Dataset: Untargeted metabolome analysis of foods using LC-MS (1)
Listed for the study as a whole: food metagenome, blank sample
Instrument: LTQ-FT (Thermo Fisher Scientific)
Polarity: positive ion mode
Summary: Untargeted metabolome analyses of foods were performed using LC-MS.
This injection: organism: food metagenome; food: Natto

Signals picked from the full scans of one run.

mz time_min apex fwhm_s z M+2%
394.611 31.06 1.9e5 13 - -
253.118 31.08 4.9e5 13 1 -
966.455 31.08 4.5e5 13 - -
590.278 31.08 3.1e5 12 1 -
573.361 31.08 2.3e5 8 - -
475.276 31.08 2.1e5 7 - -
690.538 31.10 3.6e5 8 - -
438.910 31.10 3.1e5 8 3 -
627.408 31.10 2.1e5 12 - -
928.475 31.13 5.6e5 40 - -
672.320 31.13 4.4e5 31 - -
490.233 31.13 3.0e5 15 1 -
365.216 31.13 2.2e5 8 - -
559.345 31.13 2.0e5 5 1 -
519.248 31.13 1.9e5 31 - -
615.298 31.15 4.5e5 11 1 -
690.524 31.15 3.9e5 5 - -
482.188 31.15 3.1e5 11 1 -
789.161 31.15 2.8e5 11 - -
459.318 31.15 2.3e5 30 1 -
424.944 31.15 1.9e5 12 - -
461.261 31.17 7.2e5 12 1 -
564.288 31.17 2.2e5 20 2 -
431.250 31.19 4.1e5 11 1 -
520.293 31.19 2.9e5 38 2 -
314.207 31.19 2.2e5 5 - -
418.237 31.19 1.9e5 24 - -
510.219 31.21 6.4e5 11 1 -
690.546 31.21 3.6e5 24 - -
516.314 31.21 3.5e5 11 - -
789.192 31.21 2.6e5 16 - -
280.129 31.21 1.9e5 7 - -
557.293 31.24 5.8e5 16 2 -
613.809 31.26 3.7e5 5 - -
351.166 31.26 3.1e5 15 1 -
590.246 31.26 2.1e5 11 1 -
392.229 31.28 2.2e5 12 - -
417.234 31.30 6.2e5 12 - -
461.333 31.30 5.6e5 16 1 -
314.207 31.30 3.8e5 11 1 -
374.229 31.30 3.6e5 37 1 -
622.356 31.30 3.4e5 11 1 -
629.423 31.30 2.0e5 26 - -
690.568 31.33 3.8e5 8 - -
789.218 31.33 3.1e5 5 - -
274.176 31.33 2.6e5 9 - -
552.454 31.33 2.3e5 7 - -
411.187 31.35 5.5e5 11 1 -
588.396 31.35 2.2e5 12 - -
399.260 31.37 7.9e5 37 1 -
762.378 31.37 3.5e5 9 1 -
798.353 31.37 3.2e5 21 - -
362.192 31.37 2.4e5 7 - -
590.278 31.39 6.6e5 11 1 -
505.277 31.39 5.2e5 12 1 -
280.129 31.39 3.9e5 13 - -
442.266 31.39 2.2e5 13 - -
1381.038 31.39 2.1e5 16 - -
333.185 31.39 1.9e5 16 2 -
449.237 31.42 6.4e5 13 2 -
300.192 31.42 3.8e5 16 - -
552.433 31.42 2.2e5 15 - -
428.742 31.44 3.2e5 14 2 -
821.416 31.44 2.5e5 82 - -
555.299 31.44 2.0e5 14 - -
619.320 31.46 3.5e5 12 - -
304.187 31.46 3.5e5 12 - -
382.197 31.46 2.1e5 10 - -
362.192 31.48 5.6e5 10 1 -
318.202 31.48 2.2e5 13 - -
693.357 31.50 5.9e5 66 - -
613.826 31.50 3.8e5 17 - -
524.239 31.50 2.7e5 6 2 -
295.129 31.50 2.0e5 8 - -
394.606 31.50 1.9e5 42 - -
300.192 31.52 4.5e5 10 - -
456.282 31.54 5.4e5 18 1 -
373.244 31.54 4.6e5 13 1 -
430.266 31.54 3.6e5 12 1 -
449.237 31.54 3.2e5 8 - -
536.283 31.54 2.3e5 9 - -
380.181 31.54 2.0e5 14 - -
566.246 31.57 3.6e5 13 1 -
486.293 31.57 2.6e5 30 - -
737.383 31.57 2.3e5 8 1 -
829.465 31.57 2.1e5 10 1 -
429.217 31.57 2.1e5 6 - -
613.840 31.59 3.3e5 5 2 -
789.218 31.59 2.8e5 9 - -
286.176 31.59 2.5e5 9 - -
466.206 31.59 2.0e5 8 - -
582.804 31.61 2.1e5 9 2 -
704.384 31.61 2.1e5 11 - -
491.782 31.61 2.1e5 12 2 -
413.200 31.61 1.9e5 12 - -
857.462 31.63 4.7e5 11 1 -
613.829 31.63 4.1e5 13 - -
375.187 31.63 2.7e5 13 - -
409.900 31.63 2.3e5 9 - -
424.964 31.63 2.2e5 19 - -
